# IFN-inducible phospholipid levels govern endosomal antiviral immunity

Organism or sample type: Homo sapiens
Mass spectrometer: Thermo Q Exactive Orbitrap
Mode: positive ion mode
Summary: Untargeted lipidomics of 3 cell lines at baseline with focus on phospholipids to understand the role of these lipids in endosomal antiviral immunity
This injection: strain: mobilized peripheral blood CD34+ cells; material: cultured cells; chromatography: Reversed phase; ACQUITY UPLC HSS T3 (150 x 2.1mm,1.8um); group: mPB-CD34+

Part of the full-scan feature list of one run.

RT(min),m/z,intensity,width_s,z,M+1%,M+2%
5.16,282.9497,6.7e3,9,-,-,-
5.16,273.1674,6.5e3,22,-,-,-
5.16,132.1219,6.0e3,11,-,-,-
5.18,768.5373,3.5e4,22,-,-,-
5.18,500.2775,3.4e4,4,-,-,-
5.18,528.2938,2.2e4,4,-,-,-
5.18,225.1850,8.0e3,31,-,-,-
5.18,362.9574,6.7e3,31,-,-,-
5.19,195.1857,5.7e4,547,-,-,-
5.19,441.3322,2.7e4,6,-,-,-
5.19,400.3060,2.5e4,5,-,-,-
5.19,132.1331,2.1e4,22,-,-,-
5.19,699.4078,1.5e4,27,-,-,-
5.19,630.4788,1.5e4,22,-,-,-
5.19,232.2548,9.7e3,19,-,-,-
5.19,727.4602,9.3e3,18,-,-,-
5.19,237.1375,9.0e3,11,-,-,-
5.19,141.0915,7.9e3,15,-,-,-
5.19,125.0711,6.9e3,26,-,-,-
5.19,222.0552,6.7e3,9,-,-,-
5.19,189.1386,6.4e3,9,-,-,-
5.19,247.2270,6.3e3,13,-,-,-
5.22,235.2285,8.4e3,31,-,-,-
5.22,300.2020,6.5e3,10,-,-,-
5.22,155.2083,6.1e3,8,-,-,-
5.22,248.2374,7.4e3,29,-,-,-
5.22,370.3318,6.3e3,6,-,-,-
5.25,680.4850,4.3e4,23,-,-,-
5.25,625.3137,2.3e4,4,-,-,-
5.25,308.2796,1.5e4,4,-,-,-
5.25,291.2530,3.0e4,4,-,-,-
5.25,586.4525,2.0e4,14,-,-,-
5.25,211.1330,5.7e3,5,-,-,-
5.28,639.4079,1.3e4,22,-,-,-
5.28,582.3765,1.3e4,4,-,-,-
5.28,186.1853,6.3e3,9,-,-,-
5.28,142.9913,6.0e3,5,-,-,-
5.28,528.2934,2.7e4,4,-,-,-
5.28,325.2270,1.7e4,6,-,-,-
5.28,247.0040,9.3e3,31,-,-,-
5.28,171.1766,7.6e3,29,-,-,-
5.28,171.1129,6.7e3,5,-,-,-
5.28,246.2429,6.6e3,5,-,-,-
5.31,356.2796,1.7e4,4,-,-,-
5.31,397.3063,1.3e4,4,-,-,-
5.31,183.1939,8.4e3,11,-,-,-
5.31,188.1435,8.2e3,42,-,-,-
5.31,166.1228,7.4e3,18,-,-,-
5.31,156.0421,6.5e3,9,-,-,-
5.31,185.1730,6.4e3,18,-,-,-
5.31,372.3193,6.2e3,9,-,-,-
5.31,339.2896,5.9e3,9,-,-,-
5.31,255.2066,5.7e3,10,-,-,-
5.31,268.2635,5.7e4,6,1,18,-
5.31,333.3476,5.1e4,37,1,22,-
5.31,361.3789,3.0e4,48,1,27,-
5.31,200.2374,1.0e4,29,-,-,-
5.31,127.1268,9.7e3,20,-,-,-
5.31,139.0868,7.9e3,25,-,-,-
5.31,196.1811,7.0e3,21,-,-,-
5.31,238.2279,6.5e3,22,-,-,-
5.31,459.4886,6.4e3,7,-,-,-
5.31,182.1654,6.0e3,5,-,-,-
5.34,494.3244,3.2e4,4,-,-,-
5.34,542.4264,1.8e4,20,-,-,-
5.34,524.2982,1.5e4,4,-,-,-
5.34,140.0683,8.3e3,113,-,-,-
5.34,235.1697,6.5e3,11,-,-,-
5.34,348.3668,2.9e4,38,-,-,-
5.34,776.5727,2.7e4,23,-,-,-
5.34,303.2895,1.7e4,4,-,-,-
5.34,216.0909,8.1e3,15,-,-,-
5.34,285.2255,7.4e3,81,-,-,-
5.34,466.1758,6.7e3,8,-,-,-
5.34,164.1436,6.4e3,11,-,-,-
5.34,612.3589,6.1e3,13,-,-,-
5.37,247.2270,2.0e4,4,-,-,-
5.37,655.3818,1.8e4,22,-,-,-
5.37,320.3160,1.5e4,4,-,-,-
5.37,263.2371,8.7e3,43,-,-,-
5.37,163.1231,7.0e3,31,-,-,-
5.37,257.2670,6.6e3,22,-,-,-
5.37,298.2379,6.5e3,14,-,-,-
5.37,318.3004,1.8e4,33,-,-,-
5.37,457.3207,1.1e4,10,-,-,-
5.37,196.1891,1.0e4,84,-,-,-
5.37,864.6255,9.7e3,15,-,-,-
5.37,221.1539,7.3e3,6,-,-,-
5.40,385.1783,5.2e4,15,-,-,-
5.40,595.3820,1.8e4,19,1,60,-
5.40,498.4003,1.7e4,22,-,-,-
5.40,540.4472,1.4e4,4,-,-,-
5.40,366.2640,7.0e3,5,-,-,-
5.43,364.3421,2.4e4,4,-,-,-
5.43,444.2990,2.3e4,4,-,-,-
5.43,347.3158,2.0e4,4,-,-,-
5.43,496.4208,1.9e4,4,-,-,-
5.43,488.3255,3.8e4,4,-,-,-
5.43,132.1430,3.8e4,35,-,-,-
5.43,655.3162,3.0e4,4,-,-,-
5.43,551.3556,2.8e4,23,1,35,-
5.43,532.3518,2.8e4,4,-,-,-
5.43,611.3553,2.2e4,20,-,-,-
5.43,567.3295,1.8e4,22,1,40,-
5.43,733.5501,1.5e4,16,-,-,-
5.43,452.3947,1.4e4,4,-,-,-
5.43,820.5990,1.4e4,20,-,-,-
5.43,631.4532,1.3e4,18,-,-,-
5.43,736.5204,9.8e3,22,-,-,-
5.43,470.3686,7.7e3,15,-,-,-
5.43,171.1128,7.2e3,37,-,-,-
5.43,295.2269,6.7e3,16,-,-,-
5.43,305.1572,6.4e3,16,-,-,-
5.46,298.3469,7.2e4,10,1,21,-
5.46,652.4183,2.7e4,4,-,-,-
5.46,544.3398,1.7e4,4,-,-,-
5.46,386.1818,1.1e4,15,-,-,-
5.46,152.1436,7.7e3,206,-,-,-
5.46,223.0965,7.6e3,20,-,-,-
5.46,370.3319,6.3e3,5,-,-,-
5.47,520.3388,1.3e4,5,-,-,-
5.47,363.9550,9.1e3,101,-,-,-
5.47,258.2428,7.3e3,11,-,-,-
5.47,155.2083,6.2e3,26,-,-,-
5.47,283.2268,6.0e3,4,-,-,-
5.49,411.0937,2.6e4,4,-,-,-
5.49,297.0826,2.3e4,4,-,-,-
5.49,223.0637,2.2e4,4,-,-,-
5.49,389.1118,2.0e4,4,-,-,-
5.49,454.3739,1.4e4,22,-,-,-
5.49,181.1224,6.6e3,22,-,-,-
5.49,129.1105,6.0e3,9,-,-,-
5.50,777.5764,1.2e4,22,-,-,-
5.50,588.4297,7.3e3,10,-,-,-
5.50,167.1180,6.6e3,7,-,-,-
5.52,132.0962,7.7e3,84,-,-,-
5.52,155.1005,6.6e3,79,-,-,-
5.53,179.0353,2.1e4,236,-,-,-
5.53,189.1386,8.0e3,9,-,-,-
5.53,185.1285,6.6e3,10,-,-,-
5.53,241.1796,6.2e3,7,-,-,-
5.53,225.1849,6.0e3,5,-,-,-
5.55,235.2284,8.8e3,4,-,-,-
5.56,732.5465,4.1e4,24,-,-,-
5.56,645.4977,3.1e4,22,-,-,-
5.56,587.4267,2.0e4,22,-,-,-
5.56,127.1261,1.7e4,22,-,-,-
5.56,314.2690,8.2e3,7,-,-,-
5.56,211.1693,8.1e3,62,-,-,-
5.56,196.1811,7.0e3,8,-,-,-
5.58,692.4941,1.0e4,22,-,-,-
5.58,239.9415,6.1e3,11,-,-,-
5.59,410.3477,1.7e4,15,-,-,-
5.59,648.4679,1.5e4,18,-,-,-
5.59,474.2683,9.0e3,5,-,-,-
5.59,286.2490,8.2e3,78,-,-,-
5.59,470.3505,8.1e3,13,-,-,-
5.59,237.1376,7.2e3,7,-,-,-
5.59,370.3318,7.2e3,5,-,-,-
5.61,507.3295,7.1e4,21,1,33,-
5.61,543.4006,4.5e4,25,1,41,-
5.61,504.3801,2.3e4,22,-,-,-
5.61,523.3035,2.1e4,21,-,-,-
5.61,403.2325,1.4e4,7,-,-,-
5.61,428.3849,1.2e4,38,-,-,-
5.61,218.1906,6.8e3,20,-,-,-
5.62,604.4060,2.0e4,11,-,-,-
5.62,127.1280,1.0e4,17,-,-,-
5.62,492.3637,9.3e3,7,-,-,-
5.62,137.1075,8.4e3,279,-,-,-
5.62,141.0911,7.7e3,10,-,-,-
5.62,239.9777,7.4e3,44,-,-,-
5.62,157.0973,7.3e3,37,-,-,-
5.62,132.1219,7.3e3,13,-,-,-
5.62,151.1231,7.0e3,11,-,-,-
5.62,672.5252,6.7e3,5,-,-,-
5.64,544.3400,5.7e4,4,1,25,-
5.64,688.5204,4.5e4,22,1,44,-
5.64,572.4535,9.2e3,15,-,-,-
5.64,400.3517,8.6e3,27,-,-,-
5.64,295.2268,7.3e3,20,-,-,-
5.64,156.0421,7.0e3,14,-,-,-
5.64,142.9913,6.0e3,16,-,-,-
5.65,225.1486,6.6e3,24,-,-,-
5.67,520.3402,4.7e4,4,1,32,-
5.67,132.1330,2.3e4,26,-,-,-
5.67,174.1491,9.8e3,429,-,-,-
5.67,369.1250,7.7e3,15,-,-,-
5.67,155.1002,7.1e3,4,-,-,-
5.67,362.9569,6.6e3,11,-,-,-
5.68,269.2476,1.8e4,665,-,-,-
5.68,127.1270,1.5e4,38,-,-,-
5.68,168.1133,8.5e3,22,-,-,-
5.68,232.1447,6.4e3,7,-,-,-
5.68,166.1228,5.5e3,5,-,-,-
5.70,644.4943,7.9e4,23,-,-,-
5.70,235.2333,2.3e4,5,-,-,-
5.70,197.2105,1.0e4,18,-,-,-
5.70,382.3428,7.8e3,15,-,-,-
5.70,558.4490,7.1e3,7,-,-,-
5.70,252.2282,6.2e3,6,-,-,-
5.71,463.3030,7.6e4,22,1,24,-
5.71,528.4265,2.2e4,20,-,-,-
5.71,479.2772,1.8e4,21,-,-,-
5.71,878.6400,1.4e4,15,-,-,-
5.71,486.3789,1.1e4,24,-,-,-
5.71,370.3317,8.4e3,15,-,-,-
5.71,156.1021,7.9e3,11,-,-,-
5.71,164.1436,7.8e3,24,-,-,-
5.71,153.0911,6.5e3,9,-,-,-
5.71,257.2670,6.5e3,11,-,-,-
5.73,484.3997,1.9e4,22,-,-,-
5.73,288.2898,1.7e4,9,-,-,-
5.73,141.1329,1.5e4,73,-,-,-
5.73,724.4392,1.2e4,11,-,-,-
5.73,186.1854,5.6e3,11,-,-,-
5.74,132.1462,1.3e4,9,-,-,-
5.74,448.3382,9.6e3,11,-,-,-
5.74,270.2064,9.0e3,84,-,-,-
5.74,235.2502,8.4e3,22,-,-,-
5.74,283.2265,8.2e3,17,-,-,-
5.74,184.8890,6.7e3,5,-,-,-
5.74,270.9567,6.2e3,4,-,-,-
5.76,834.6147,2.6e4,13,1,43,-
5.76,604.4418,1.2e4,20,-,-,-
5.76,247.0039,6.8e3,35,-,-,-
5.76,214.1803,6.8e3,47,-,-,-
5.76,399.2503,6.6e3,7,-,-,-
5.77,419.2768,4.3e4,24,-,-,-
5.77,426.3244,9.3e3,9,-,-,-
5.77,462.3423,8.7e3,7,-,-,-
5.77,515.0078,8.0e3,18,-,-,-
5.77,644.9326,7.7e3,11,-,-,-
5.77,163.1231,6.8e3,15,-,-,-
5.77,223.1540,6.7e3,44,-,-,-
5.79,197.2103,1.5e4,12,-,-,-
5.79,183.1941,7.9e3,82,-,-,-
5.80,397.2949,3.1e4,22,1,27,-
5.80,632.4363,1.2e4,9,-,-,-
5.80,618.4209,9.5e3,5,-,-,-
5.80,435.2508,8.8e3,15,-,-,-
5.80,227.2118,6.9e3,15,-,-,-
5.82,790.5885,4.5e4,13,1,43,-
5.82,478.2931,4.2e4,4,-,-,-
5.82,183.1018,6.7e3,24,-,-,-
5.82,127.0869,6.3e3,8,-,-,-
5.83,415.3249,3.4e4,22,-,-,-
5.83,197.1925,1.8e4,22,-,-,-
5.83,560.4156,1.0e4,22,-,-,-
5.83,730.5665,7.3e3,10,-,-,-
5.83,470.3966,6.4e3,9,-,-,-
5.83,263.2371,6.1e3,14,-,-,-
5.85,204.0524,7.5e3,16,-,-,-
5.85,210.1970,6.0e3,9,-,-,-
5.86,199.1694,1.2e4,44,-,-,-
5.86,227.1279,9.5e3,31,-,-,-
5.86,353.2678,8.6e3,9,-,-,-
5.86,314.2693,7.6e3,12,-,-,-
5.86,179.0478,6.3e3,9,-,-,-
5.89,352.2634,2.0e4,6,-,-,-
5.89,400.3411,1.2e4,4,-,-,-
5.89,746.5623,6.7e4,11,1,44,-
5.89,132.1343,2.1e4,20,-,-,-
5.89,343.2956,8.2e3,42,-,-,-
5.89,791.5235,7.3e3,7,-,-,-
5.89,244.1910,7.3e3,11,-,-,-
5.89,509.4163,6.8e3,5,-,-,-
5.89,167.1181,6.5e3,8,-,-,-
5.89,167.1068,6.5e3,31,-,-,-
5.89,223.0965,6.2e3,11,-,-,-
5.92,302.3055,4.2e4,27,1,23,-
5.92,375.2507,1.2e4,24,-,-,-
5.92,496.3400,8.7e4,4,1,23,-
5.92,370.2953,5.2e4,20,1,22,-
5.92,411.3218,4.8e4,20,-,-,-
5.92,638.4032,2.1e4,4,-,-,-
5.92,426.3692,2.0e4,18,-,-,-
5.92,239.2006,9.8e3,358,-,-,-
5.92,452.3218,9.8e3,129,-,-,-
5.92,187.1442,9.5e3,191,-,-,-
5.92,171.1766,8.9e3,45,-,-,-
5.92,167.0341,8.6e3,28,-,-,-
5.92,126.0916,8.5e3,102,-,-,-
5.92,516.3897,8.1e3,9,-,-,-
5.92,458.3214,7.6e3,5,-,-,-
5.95,702.5362,9.8e4,13,1,38,11
5.95,197.2109,1.5e4,20,-,-,-
5.95,141.5275,1.4e4,9,-,-,-
5.95,747.4974,1.1e4,8,-,-,-
5.95,142.9913,6.0e3,21,-,-,-
5.95,492.3239,6.1e4,4,-,-,-
5.95,210.2046,3.7e4,82,-,-,-
5.95,591.4031,2.7e4,4,-,-,-
5.95,699.3712,1.1e4,4,-,-,-
5.95,259.0968,8.1e3,20,-,-,-
5.95,446.2366,6.9e3,18,-,-,-
5.98,475.2975,8.7e4,5,1,31,-
5.98,528.3084,2.0e4,4,-,-,-
5.98,533.3494,1.8e4,4,-,-,-
5.98,141.1331,1.7e4,21,-,-,-
5.98,182.1654,7.2e3,13,-,-,-
5.98,211.1937,6.7e3,13,-,-,-
5.98,237.2215,6.1e3,9,-,-,-
5.98,132.1332,2.6e4,29,-,-,-
5.98,632.4363,1.3e4,11,-,-,-
5.98,132.1549,8.0e3,9,-,-,-
5.98,155.1069,7.9e3,40,-,-,-
5.98,747.9986,7.3e3,6,-,-,-
5.98,331.2246,6.7e3,7,-,-,-
5.98,129.1105,6.3e3,10,-,-,-
6.01,244.9325,1.0e4,307,-,-,-
6.01,326.2690,9.7e3,26,-,-,-
6.01,192.1384,8.3e3,71,-,-,-
6.01,384.3343,7.2e3,40,-,-,-
6.01,357.1471,6.7e3,11,-,-,-
6.01,149.0599,5.5e3,10,-,-,-
6.01,141.0914,9.5e3,26,-,-,-
6.01,368.2924,8.3e3,10,-,-,-
6.01,153.0910,6.7e3,5,-,-,-
6.01,166.1228,6.5e3,35,-,-,-
6.01,283.2264,6.5e3,11,-,-,-
6.04,127.1275,1.5e4,25,-,-,-
6.04,155.1003,7.2e3,29,-,-,-
6.04,244.1910,7.0e3,26,-,-,-
6.04,213.1852,6.1e3,13,-,-,-
6.04,328.3212,3.0e4,9,-,-,-
6.04,526.3143,1.9e4,16,-,-,-
6.04,473.3451,1.7e4,15,-,-,-
6.04,132.1221,9.6e3,4,-,-,-
6.04,137.1075,8.7e3,146,-,-,-
6.04,151.1231,7.6e3,20,-,-,-
6.04,295.2268,7.1e3,9,-,-,-
6.04,237.9549,7.1e3,20,-,-,-
6.07,399.3583,6.5e4,5,1,24,-
6.07,457.4118,1.4e4,4,-,-,-
6.07,144.9276,1.3e4,269,-,-,-
6.07,382.3428,7.6e3,13,-,-,-
6.07,470.3689,6.6e3,13,-,-,-
6.07,242.2844,6.2e3,5,-,-,-
6.07,594.3766,1.9e4,11,1,49,-
6.07,703.4714,8.9e3,7,-,-,-
6.07,180.9040,7.9e3,21,-,-,-
6.07,157.0973,7.7e3,20,-,-,-
6.07,344.9847,7.6e3,44,-,-,-
6.07,196.1811,7.0e3,29,-,-,-
6.07,257.2670,7.0e3,20,-,-,-
6.07,155.2080,6.9e3,22,-,-,-
6.07,238.0359,6.8e3,9,-,-,-
6.07,426.3432,6.5e3,5,-,-,-
6.07,227.1643,5.4e3,4,-,-,-
6.10,524.3349,3.2e4,4,-,-,-
6.10,174.1279,1.2e4,474,-,-,-
6.10,263.1705,8.2e3,13,-,-,-
6.10,466.1756,8.0e3,7,-,-,-
6.10,169.1774,7.7e3,7,-,-,-
6.10,185.1924,6.7e3,11,-,-,-
6.10,179.1755,6.1e3,7,-,-,-
6.10,183.1018,5.6e3,13,-,-,-
6.13,239.9416,6.0e3,16,-,-,-
6.13,429.3190,3.5e4,18,-,-,-
6.13,465.3902,2.7e4,16,-,-,-
6.13,518.3219,2.0e4,4,-,-,-
6.13,197.1939,1.9e4,27,-,-,-
6.13,407.3367,1.5e4,5,-,-,-
6.13,384.3344,7.3e3,24,-,-,-
6.13,183.1791,7.0e3,10,-,-,-
6.13,163.1231,6.8e3,32,-,-,-
6.13,186.1855,6.3e3,9,-,-,-
6.16,128.9537,4.4e4,270,-,-,-
6.16,522.3559,4.1e4,5,1,26,-
6.16,235.2504,1.0e4,27,-,-,-
6.16,199.2079,2.1e4,75,-,-,-
6.16,198.1986,1.6e4,64,-,-,-
6.16,474.2682,7.8e3,23,-,-,-
6.16,183.1494,6.8e3,7,-,-,-
6.16,216.0910,6.8e3,15,-,-,-
6.16,302.9743,6.1e3,12,-,-,-
6.19,127.1264,1.6e4,15,-,-,-
6.19,225.1486,7.3e3,13,-,-,-
6.19,622.4079,8.1e3,7,-,-,-
6.19,458.3217,6.1e3,9,-,-,-
6.19,644.9323,5.7e3,5,-,-,-
6.22,197.2109,1.4e4,15,-,-,-
6.22,848.6297,1.4e4,10,-,-,-
6.22,341.3051,1.1e4,74,-,-,-
6.22,195.0879,7.3e3,13,-,-,-
6.22,182.1906,5.8e3,7,-,-,-
6.22,168.1133,5.8e3,11,-,-,-
6.23,528.4395,1.5e4,11,-,-,-
6.23,254.2479,8.0e3,26,-,-,-
6.23,225.1849,7.1e3,18,-,-,-
6.23,306.2042,7.0e3,9,-,-,-
6.23,270.9569,6.9e3,11,-,-,-
6.23,247.0041,6.7e3,5,-,-,-
6.25,380.3371,5.5e4,5,1,26,-
6.25,421.3637,4.3e4,8,1,32,-
6.25,363.3105,4.0e4,5,-,-,-
6.25,441.3206,2.0e4,11,-,-,-
6.25,385.2924,1.8e4,12,-,-,-
6.25,169.1773,7.8e3,5,-,-,-
